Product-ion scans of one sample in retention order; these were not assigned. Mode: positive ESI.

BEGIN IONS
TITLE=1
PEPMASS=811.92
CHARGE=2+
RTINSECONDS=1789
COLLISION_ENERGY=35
736.78 999
680.15 645
737.52 434
680.92 305
1165.43 249
788.48 211
666.20 207
722.75 150
1164.47 136
1166.50 132
793.60 132
1222.45 126
666.90 123
723.55 113
1066.44 103
727.97 83
1223.48 70
1065.33 58
END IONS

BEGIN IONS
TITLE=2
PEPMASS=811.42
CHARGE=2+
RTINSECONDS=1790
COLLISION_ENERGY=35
736.58 999
680.44 478
679.73 350
665.99 253
1164.42 200
722.67 183
737.52 181
1165.41 163
1221.49 110
1065.39 110
788.42 92
1222.50 88
793.09 73
787.73 72
727.68 67
1066.41 65
994.39 54
723.60 42
END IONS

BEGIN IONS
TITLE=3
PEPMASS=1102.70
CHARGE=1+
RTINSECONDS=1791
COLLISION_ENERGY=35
665.24 999
666.30 951
1084.64 393
1044.49 282
648.34 253
485.31 243
647.25 240
486.23 199
1083.73 155
1043.84 130
607.34 127
892.32 114
608.38 105
339.08 102
504.21 88
391.31 66
487.19 61
893.26 58
END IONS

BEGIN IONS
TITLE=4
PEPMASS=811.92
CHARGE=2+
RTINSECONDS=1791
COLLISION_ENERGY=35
736.77 999
680.20 646
737.53 454
666.42 324
680.93 300
1165.48 232
722.77 174
788.35 155
1222.52 138
793.65 113
1164.60 112
728.15 110
1166.53 99
723.53 98
789.06 94
1066.47 88
1221.56 57
1223.48 55
END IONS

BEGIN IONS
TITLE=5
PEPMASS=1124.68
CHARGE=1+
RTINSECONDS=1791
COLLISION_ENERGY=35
1066.54 999
1065.58 308
1106.59 278
995.51 89
1067.55 89
1105.54 77
1038.56 61
864.49 42
END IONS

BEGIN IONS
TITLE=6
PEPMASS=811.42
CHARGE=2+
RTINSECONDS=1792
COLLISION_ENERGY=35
736.64 999
680.08 715
737.43 228
1165.44 201
722.56 182
680.89 178
1164.47 171
788.10 164
666.49 152
1221.50 127
1222.49 96
665.78 96
1065.35 94
1066.40 75
793.97 72
728.12 70
793.16 65
1166.50 53
END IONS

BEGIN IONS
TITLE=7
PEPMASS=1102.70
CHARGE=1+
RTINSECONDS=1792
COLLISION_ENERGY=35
666.23 999
665.23 743
1084.51 456
648.24 275
647.30 270
486.33 241
485.35 213
1044.59 174
608.34 129
607.22 124
1043.97 104
893.37 102
339.25 99
834.81 72
989.37 65
892.35 62
971.24 57
487.25 51
END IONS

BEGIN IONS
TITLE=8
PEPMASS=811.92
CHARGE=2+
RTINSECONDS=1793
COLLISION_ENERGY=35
736.72 999
680.21 743
737.43 585
680.93 379
723.00 283
666.17 224
1165.53 208
788.35 164
1164.65 131
793.49 124
666.99 120
1222.50 119
1166.45 118
789.02 111
1066.45 106
728.14 92
1223.51 75
1065.48 67
END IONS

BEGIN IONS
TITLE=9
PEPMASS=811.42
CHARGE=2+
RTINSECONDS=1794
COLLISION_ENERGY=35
737.00 999
680.08 922
736.38 768
666.02 300
1164.53 278
788.19 265
722.64 233
1165.46 220
680.85 202
1221.48 169
1222.46 150
1065.39 111
793.56 97
1066.43 86
723.39 83
1166.54 81
727.70 67
666.92 63
END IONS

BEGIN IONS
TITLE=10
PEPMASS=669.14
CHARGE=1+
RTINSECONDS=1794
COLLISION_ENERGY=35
347.12 999
323.01 100
269.02 55
END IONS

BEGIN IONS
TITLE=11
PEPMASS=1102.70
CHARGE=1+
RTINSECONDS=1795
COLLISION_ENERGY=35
666.19 999
665.16 617
1084.56 317
648.25 259
1044.48 252
647.23 164
485.28 144
486.29 139
608.41 101
607.25 96
339.13 85
893.41 71
1043.87 70
514.18 57
505.23 54
1083.87 51
487.11 50
989.16 49
END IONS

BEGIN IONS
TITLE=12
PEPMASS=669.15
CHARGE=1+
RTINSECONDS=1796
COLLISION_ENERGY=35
347.06 999
323.07 106
269.08 52
331.14 41
END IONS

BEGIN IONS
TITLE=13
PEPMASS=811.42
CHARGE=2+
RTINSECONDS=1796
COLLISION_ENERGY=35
736.62 999
680.44 415
679.71 323
666.00 190
722.60 183
1164.47 178
737.53 168
1165.47 134
788.54 122
1221.49 88
793.22 82
1222.50 82
787.82 77
1065.41 69
1066.44 64
727.66 56
994.42 54
1166.40 45
END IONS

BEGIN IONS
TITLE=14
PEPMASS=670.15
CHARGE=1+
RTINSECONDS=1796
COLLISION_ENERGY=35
347.08 999
348.07 601
323.04 129
269.04 67
332.03 65
324.09 52
END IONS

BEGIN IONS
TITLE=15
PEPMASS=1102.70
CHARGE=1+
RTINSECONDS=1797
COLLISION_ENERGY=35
666.29 999
665.27 669
1084.39 480
647.29 284
648.35 279
1044.40 200
486.23 184
485.22 120
608.26 120
892.50 108
607.22 87
1043.74 75
971.36 70
504.12 63
893.34 61
989.50 52
536.23 51
339.08 48
END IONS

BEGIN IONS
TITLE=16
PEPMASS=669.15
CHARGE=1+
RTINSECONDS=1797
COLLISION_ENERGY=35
347.10 999
323.11 107
269.09 54
331.02 46
END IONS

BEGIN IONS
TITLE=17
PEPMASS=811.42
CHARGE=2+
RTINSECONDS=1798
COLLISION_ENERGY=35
737.02 999
680.10 798
736.24 507
666.05 236
1165.49 230
1164.52 205
788.05 195
722.64 186
1222.49 120
1065.47 97
1066.48 96
680.88 88
666.89 86
1221.53 83
793.48 76
727.58 68
1166.55 66
723.34 63
END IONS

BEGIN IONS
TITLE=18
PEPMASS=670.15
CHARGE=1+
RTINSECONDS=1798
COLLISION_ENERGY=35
347.07 999
348.07 622
323.06 121
324.07 67
332.17 59
331.08 48
269.04 47
END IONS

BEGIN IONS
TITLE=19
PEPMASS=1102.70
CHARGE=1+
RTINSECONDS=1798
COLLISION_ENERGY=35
666.36 999
665.26 918
1084.59 385
485.40 336
647.22 300
1044.37 259
648.22 230
486.30 214
1083.62 146
607.28 142
487.20 124
892.38 116
339.27 98
504.19 92
608.28 87
391.42 72
514.31 72
536.07 63
END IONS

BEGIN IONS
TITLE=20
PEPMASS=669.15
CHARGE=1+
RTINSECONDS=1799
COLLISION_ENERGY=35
347.08 999
323.06 106
269.02 52
331.02 43
END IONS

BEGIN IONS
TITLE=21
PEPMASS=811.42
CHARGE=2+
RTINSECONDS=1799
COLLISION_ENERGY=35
736.56 999
679.76 399
680.46 392
666.02 242
1164.42 195
788.11 156
737.43 154
1165.47 150
723.01 116
1221.50 112
1065.34 103
722.36 87
793.54 82
1222.55 82
1066.36 67
727.61 59
994.37 56
1166.47 49
END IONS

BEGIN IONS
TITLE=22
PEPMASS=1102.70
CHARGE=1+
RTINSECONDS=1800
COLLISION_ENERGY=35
666.21 999
665.21 813
1084.55 366
648.25 307
1044.23 292
486.24 202
485.32 172
647.24 152
607.31 79
608.24 79
893.31 75
892.33 70
989.34 64
339.15 64
1044.83 61
487.30 56
835.10 51
514.22 48
END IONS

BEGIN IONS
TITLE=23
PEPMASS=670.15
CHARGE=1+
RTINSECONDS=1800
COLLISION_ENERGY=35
347.15 999
348.14 629
323.00 107
332.11 65
269.02 62
324.12 51
END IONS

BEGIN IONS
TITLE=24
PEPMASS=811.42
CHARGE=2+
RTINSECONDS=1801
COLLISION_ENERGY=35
736.58 999
680.47 480
679.75 300
737.41 286
666.08 253
1164.47 195
1165.50 185
788.05 136
723.03 132
1221.48 107
722.41 90
1222.53 89
1065.36 89
1066.39 70
793.20 65
794.06 53
1166.42 50
788.95 47
END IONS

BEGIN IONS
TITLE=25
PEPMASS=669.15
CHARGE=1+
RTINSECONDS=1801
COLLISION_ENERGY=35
347.07 999
323.09 105
269.09 56
331.05 47
END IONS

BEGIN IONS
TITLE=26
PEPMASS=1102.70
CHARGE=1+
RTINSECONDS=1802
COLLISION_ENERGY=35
666.31 999
665.26 734
1084.50 480
1044.52 367
648.28 301
647.24 263
486.28 242
608.27 157
485.23 145
339.26 128
989.35 108
892.50 100
504.11 91
971.51 80
607.27 75
893.26 61
487.24 51
599.19 46
END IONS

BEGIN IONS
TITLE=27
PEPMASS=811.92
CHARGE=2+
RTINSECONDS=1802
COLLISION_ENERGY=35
736.77 999
680.54 823
737.45 692
1165.43 260
679.92 249
788.52 235
666.19 216
722.77 181
666.95 176
1166.43 160
1222.44 145
723.38 134
794.09 133
681.38 120
1164.46 120
728.28 115
1066.48 96
1223.42 82
END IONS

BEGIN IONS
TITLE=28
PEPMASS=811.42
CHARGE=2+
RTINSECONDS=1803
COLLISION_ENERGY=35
736.98 999
736.19 842
680.51 727
679.78 584
666.03 392
1164.51 343
722.63 298
788.03 238
1165.51 208
1065.39 160
1221.42 158
1222.46 146
727.66 129
793.54 112
666.90 109
1066.42 106
1166.50 102
994.42 82
END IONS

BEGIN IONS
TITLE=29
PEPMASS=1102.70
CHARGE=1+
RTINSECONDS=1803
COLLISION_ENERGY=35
666.23 999
665.28 678
1084.56 373
648.34 250
486.28 238
647.22 232
1044.41 215
485.32 187
608.35 118
893.27 107
892.25 105
339.11 97
989.39 83
1083.66 70
504.25 67
607.18 67
971.34 63
391.24 59
END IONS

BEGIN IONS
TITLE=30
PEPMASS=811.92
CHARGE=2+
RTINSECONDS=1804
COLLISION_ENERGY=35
736.77 999
680.18 654
737.47 397
680.97 330
666.26 235
1165.45 226
722.83 216
788.35 141
1222.46 133
1164.48 118
1066.37 112
1166.48 107
667.03 106
793.56 96
789.06 92
723.60 73
1065.33 67
995.47 57
END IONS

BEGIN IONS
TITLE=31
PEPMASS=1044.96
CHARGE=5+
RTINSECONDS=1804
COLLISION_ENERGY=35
980.92 999
1282.62 851
1187.73 790
1090.72 735
1014.29 636
1017.15 600
1140.81 516
1311.38 514
1206.44 488
829.63 482
1139.92 477
903.39 429
1063.13 423
1207.31 420
866.66 414
1138.72 395
1017.90 378
1189.75 351
END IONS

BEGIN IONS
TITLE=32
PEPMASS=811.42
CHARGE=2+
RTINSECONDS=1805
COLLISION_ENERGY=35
736.94 999
680.07 813
736.25 611
666.09 294
788.19 289
723.09 261
1165.51 240
1164.50 239
680.95 213
1221.49 155
1222.49 150
793.08 122
1065.36 100
722.40 98
727.67 98
1066.38 98
666.93 93
1166.62 81
END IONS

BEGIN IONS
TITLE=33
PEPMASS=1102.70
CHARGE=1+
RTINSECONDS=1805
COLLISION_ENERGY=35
666.22 999
665.23 626
1084.45 374
648.30 231
486.23 224
1044.36 196
647.26 191
485.25 172
608.21 123
893.37 116
607.22 104
892.27 88
989.20 82
487.16 80
339.16 74
504.18 72
357.27 50
391.25 44
END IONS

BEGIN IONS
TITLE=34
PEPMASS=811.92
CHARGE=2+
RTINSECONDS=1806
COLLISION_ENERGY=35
736.95 999
680.17 370
680.94 359
1165.43 187
666.18 152
666.89 135
788.97 129
1166.49 108
723.47 105
722.73 104
788.29 90
1164.47 89
1222.52 87
1066.43 84
737.88 83
1223.49 65
793.58 58
728.53 53
END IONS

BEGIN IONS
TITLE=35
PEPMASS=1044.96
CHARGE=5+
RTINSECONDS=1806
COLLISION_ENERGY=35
1311.30 999
1140.34 558
1016.90 528
1282.79 516
1062.80 501
1187.79 473
980.83 464
1206.93 434
1139.37 363
1190.11 339
1013.89 299
885.91 289
829.25 262
801.65 245
903.24 216
903.88 212
830.06 204
1197.05 204
END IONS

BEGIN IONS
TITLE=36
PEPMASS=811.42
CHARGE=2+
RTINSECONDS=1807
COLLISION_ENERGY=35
736.35 999
680.46 849
737.05 788
679.80 525
1164.50 317
666.08 285
788.07 244
722.61 242
1165.45 238
1221.52 154
1222.53 151
1065.42 126
793.59 92
788.87 81
1166.45 79
1066.36 77
666.99 76
727.93 76
END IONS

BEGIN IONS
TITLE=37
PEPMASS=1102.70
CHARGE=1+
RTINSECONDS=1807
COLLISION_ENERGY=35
666.34 999
665.24 800
1084.45 431
648.27 288
1044.42 227
486.22 220
647.27 215
485.32 192
607.23 112
339.10 106
892.39 102
893.38 96
608.23 87
487.19 63
874.20 62
989.38 62
504.25 60
860.06 55
END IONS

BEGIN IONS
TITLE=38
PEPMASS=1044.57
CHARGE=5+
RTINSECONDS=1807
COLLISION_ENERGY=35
1311.33 999
1282.90 722
1017.21 659
1187.81 640
829.31 437
1013.97 430
1138.88 425
866.81 399
1140.12 394
886.37 353
1063.15 304
1328.48 295
1101.50 289
801.46 276
980.90 268
903.85 250
932.48 244
1272.57 236
END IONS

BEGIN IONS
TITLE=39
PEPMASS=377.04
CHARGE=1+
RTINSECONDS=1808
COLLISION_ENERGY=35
309.04 999
307.98 825
END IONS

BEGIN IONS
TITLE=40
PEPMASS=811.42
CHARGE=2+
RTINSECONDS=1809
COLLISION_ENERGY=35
736.58 999
680.05 618
666.10 206
722.62 180
1164.48 156
788.09 152
737.43 147
681.02 146
1165.51 135
793.54 94
1222.50 93
1221.44 87
1065.44 84
1066.43 77
723.43 56
727.94 51
994.38 44
1166.39 43
END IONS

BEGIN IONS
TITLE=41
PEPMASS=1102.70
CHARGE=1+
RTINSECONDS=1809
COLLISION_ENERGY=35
666.30 999
665.17 995
1084.53 392
648.28 331
647.31 315
485.26 307
1044.37 269
486.27 269
607.25 120
1083.69 106
892.19 106
339.13 104
893.30 76
391.16 65
608.29 65
504.22 59
834.38 57
536.16 55
END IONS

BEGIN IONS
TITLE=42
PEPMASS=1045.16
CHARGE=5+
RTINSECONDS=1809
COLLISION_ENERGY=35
1188.07 999
829.60 781
1283.15 584
981.11 548
1140.56 536
1311.79 491
1206.88 490
1017.14 378
1139.72 360
1091.18 331
1138.81 321
1189.44 297
1310.91 293
1090.40 258
830.33 244
1328.34 236
1190.22 233
886.29 232
END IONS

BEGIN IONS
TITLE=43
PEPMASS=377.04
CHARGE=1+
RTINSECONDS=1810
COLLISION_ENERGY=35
308.97 999
307.97 607
END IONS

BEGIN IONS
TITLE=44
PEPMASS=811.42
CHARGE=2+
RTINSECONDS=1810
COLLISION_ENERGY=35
736.61 999
680.05 752
666.06 267
737.44 186
1164.44 175
1165.44 173
788.44 132
680.97 120
723.08 105
722.33 97
1065.35 96
1222.52 88
1221.48 88
787.74 72
793.92 67
793.06 66
727.59 64
1066.45 64
END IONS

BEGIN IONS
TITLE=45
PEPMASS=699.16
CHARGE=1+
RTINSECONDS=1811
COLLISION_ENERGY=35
347.06 999
353.09 126
260.04 81
331.06 61
314.09 42
END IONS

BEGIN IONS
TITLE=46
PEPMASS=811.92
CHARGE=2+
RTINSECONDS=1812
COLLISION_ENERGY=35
736.73 999
680.18 717
737.46 509
680.97 328
666.25 250
1165.47 246
788.53 196
722.78 157
1222.45 135
1164.48 119
1166.49 112
666.99 97
794.08 92
1066.45 92
723.54 86
793.19 67
1065.43 67
728.51 64
END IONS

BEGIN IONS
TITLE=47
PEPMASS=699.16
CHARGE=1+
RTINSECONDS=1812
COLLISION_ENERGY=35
347.08 999
353.06 133
260.06 93
331.06 63
314.16 57
END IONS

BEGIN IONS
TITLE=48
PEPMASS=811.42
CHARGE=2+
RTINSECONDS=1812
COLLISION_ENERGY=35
736.57 999
680.03 652
666.02 232
1164.51 187
722.61 179
788.05 158
737.44 151
680.94 143
1165.48 139
1065.45 105
793.57 94
1221.48 89
1222.52 67
727.61 60
994.46 51
1066.45 50
1166.48 43
666.92 42
END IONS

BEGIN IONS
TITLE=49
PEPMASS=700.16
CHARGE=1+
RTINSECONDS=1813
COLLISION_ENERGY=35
347.12 999
348.12 298
353.02 131
260.07 90
331.11 60
332.07 55
314.07 44
END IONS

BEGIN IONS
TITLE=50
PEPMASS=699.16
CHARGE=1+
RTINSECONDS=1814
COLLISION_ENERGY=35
347.05 999
353.03 131
260.06 93
331.08 57
314.13 45
END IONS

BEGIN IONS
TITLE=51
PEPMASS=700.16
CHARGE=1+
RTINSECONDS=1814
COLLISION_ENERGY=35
347.13 999
348.18 237
352.98 141
260.08 101
331.08 58
332.08 56
314.01 50
END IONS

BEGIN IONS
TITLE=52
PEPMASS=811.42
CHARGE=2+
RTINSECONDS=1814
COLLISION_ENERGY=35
736.59 999
680.06 670
666.03 222
1164.51 194
722.58 187
737.52 169
1165.50 126
680.98 115
788.55 111
1221.60 107
1222.51 84
1065.34 74
787.82 73
727.55 65
1066.45 63
793.93 61
671.19 56
723.46 53
END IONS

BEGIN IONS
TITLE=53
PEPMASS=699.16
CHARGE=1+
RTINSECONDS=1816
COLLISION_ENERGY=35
347.10 999
353.04 130
260.09 95
331.06 67
314.05 54
END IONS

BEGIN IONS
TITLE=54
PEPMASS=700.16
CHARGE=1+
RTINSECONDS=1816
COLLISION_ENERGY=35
347.04 999
348.15 176
353.04 153
260.14 87
331.05 64
332.10 51
314.19 46
END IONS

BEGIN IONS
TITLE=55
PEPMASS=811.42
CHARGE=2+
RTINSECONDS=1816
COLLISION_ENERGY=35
680.01 999
736.32 977
736.98 975
722.57 330
1164.49 314
788.12 293
1165.50 269
666.53 237
680.85 211
665.79 195
1065.45 172
1221.48 152
1222.48 127
1066.45 116
793.48 111
727.63 101
994.42 75
723.53 66
END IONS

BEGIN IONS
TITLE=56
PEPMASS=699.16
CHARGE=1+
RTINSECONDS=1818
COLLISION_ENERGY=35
347.12 999
352.99 120
260.03 98
331.07 70
314.06 47
332.04 41
END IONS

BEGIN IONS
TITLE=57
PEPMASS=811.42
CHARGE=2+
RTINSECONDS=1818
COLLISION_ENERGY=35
736.59 999
680.50 403
679.73 350
666.06 224
737.42 174
722.61 167
1164.46 165
788.06 134
1165.50 133
1221.49 101
793.55 86
1222.48 82
1065.31 69
1066.41 60
994.44 56
728.00 56
1166.49 53
723.44 43
END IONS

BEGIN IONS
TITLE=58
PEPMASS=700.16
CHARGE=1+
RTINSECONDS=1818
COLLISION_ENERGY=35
347.11 999
348.11 244
353.03 145
260.10 106
331.07 63
332.17 55
314.18 42
END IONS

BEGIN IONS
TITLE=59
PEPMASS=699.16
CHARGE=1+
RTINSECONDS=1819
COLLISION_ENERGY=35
347.07 999
353.05 139
260.14 92
331.13 59
314.08 45
END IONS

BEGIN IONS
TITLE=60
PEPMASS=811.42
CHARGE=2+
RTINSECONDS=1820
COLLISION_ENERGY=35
736.57 999
680.50 409
679.74 365
1164.47 192
737.48 187
665.78 156
787.96 153
1165.45 138
666.47 131
1065.51 118
723.05 116
793.74 98
722.28 88
1221.41 87
1222.45 83
727.67 53
1166.49 45
994.42 44
END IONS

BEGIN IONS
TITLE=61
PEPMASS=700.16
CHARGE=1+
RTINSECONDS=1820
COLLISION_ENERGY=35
347.12 999
348.12 600
352.98 160
332.18 106
260.10 92
354.17 76
331.04 65
261.06 53
314.08 48
END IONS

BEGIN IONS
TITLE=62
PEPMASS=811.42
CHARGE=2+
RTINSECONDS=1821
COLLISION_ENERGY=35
736.62 999
680.06 786
737.46 375
723.02 250
1165.44 246
666.43 238
680.88 222
1164.45 176
788.30 150
1222.61 147
1065.34 95
1066.42 93
665.72 83
793.86 76
1221.53 73
1166.50 67
722.28 61
728.22 54
END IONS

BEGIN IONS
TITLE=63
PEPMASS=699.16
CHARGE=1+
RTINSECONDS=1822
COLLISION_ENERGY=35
347.06 999
353.01 141
260.06 85
331.02 56
314.09 41
END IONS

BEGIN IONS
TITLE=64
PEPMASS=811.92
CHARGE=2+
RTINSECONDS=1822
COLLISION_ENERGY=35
736.74 999
737.46 780
680.14 602
680.91 538
1165.50 269
666.22 261
788.85 176
723.48 173
666.95 151
722.75 149
1222.51 147
1166.51 141
1164.53 130
793.64 125
1066.37 107
788.18 93
728.17 88
1223.46 78
END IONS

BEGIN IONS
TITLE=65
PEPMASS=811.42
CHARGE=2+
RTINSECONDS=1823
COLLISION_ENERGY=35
736.58 999
680.45 484
666.11 282
679.72 275
1164.50 196
737.42 189
722.62 176
1165.50 149
788.17 137
1222.49 90
793.13 77
1221.46 76
1065.31 71
788.95 68
1066.39 60
727.71 52
1166.50 48
728.51 47
END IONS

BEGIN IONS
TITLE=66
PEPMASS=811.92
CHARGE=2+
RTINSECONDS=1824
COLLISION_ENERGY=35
736.77 999
680.24 735
737.48 405
681.01 249
1165.44 243
666.20 237
788.49 221
722.96 211
666.95 120
1222.51 113
1164.41 93
1066.39 93
793.98 85
1166.45 81
1223.51 73
1221.52 64
727.77 56
1065.38 56
END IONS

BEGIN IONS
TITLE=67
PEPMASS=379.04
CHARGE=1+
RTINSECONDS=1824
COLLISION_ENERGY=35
310.93 999
309.97 959
END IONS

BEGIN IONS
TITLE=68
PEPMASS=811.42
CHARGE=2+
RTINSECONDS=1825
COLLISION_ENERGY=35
736.56 999
680.45 434
679.72 295
666.08 266
1164.48 182
722.56 160
788.02 157
737.44 151
1165.45 133
1221.54 97
1065.42 83
793.17 82
1222.49 68
1066.38 61
994.37 57
666.95 49
727.66 47
723.44 43
END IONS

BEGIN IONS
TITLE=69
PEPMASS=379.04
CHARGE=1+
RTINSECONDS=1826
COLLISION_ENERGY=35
310.96 999
310.02 679
END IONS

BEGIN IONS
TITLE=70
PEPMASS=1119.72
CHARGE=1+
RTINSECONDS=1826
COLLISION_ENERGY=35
1076.62 999
1083.50 831
986.44 662
584.43 449
END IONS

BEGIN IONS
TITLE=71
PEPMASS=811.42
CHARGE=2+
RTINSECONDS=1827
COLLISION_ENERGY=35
736.58 999
680.03 789
737.39 256
1165.46 217
722.67 193
681.03 193
788.12 168
666.46 167
1164.49 151
665.83 109
1222.46 103
1066.35 76
1221.42 75
793.10 73
1065.31 68
1166.50 60
727.63 55
994.35 54
END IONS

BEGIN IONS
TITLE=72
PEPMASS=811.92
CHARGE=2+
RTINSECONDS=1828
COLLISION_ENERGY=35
736.95 999
680.49 547
666.19 170
1165.47 161
722.74 123
679.80 120
1166.47 97
788.30 94
666.94 93
788.99 91
1222.41 87
737.92 82
681.39 79
793.62 76
723.52 69
1066.44 68
728.09 64
1164.51 61
END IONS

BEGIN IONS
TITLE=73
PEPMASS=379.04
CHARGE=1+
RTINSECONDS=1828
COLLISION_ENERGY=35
310.95 999
309.99 975
END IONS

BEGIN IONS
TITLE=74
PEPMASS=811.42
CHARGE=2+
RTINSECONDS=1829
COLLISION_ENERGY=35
736.55 999
680.06 691
737.42 228
666.10 208
1164.47 208
1165.49 135
723.04 134
680.99 130
788.46 108
1222.46 89
1065.38 85
1221.41 85
1066.37 84
793.16 71
787.77 64
722.26 59
666.82 55
727.65 50
END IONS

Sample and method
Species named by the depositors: Spinacia oleracea
Instrument: LTQ-FT (Thermo Fisher Scientific)
Sample: treatment: normal film; cultivar: Wasesaradaakari; organism: Spinacia oleracea
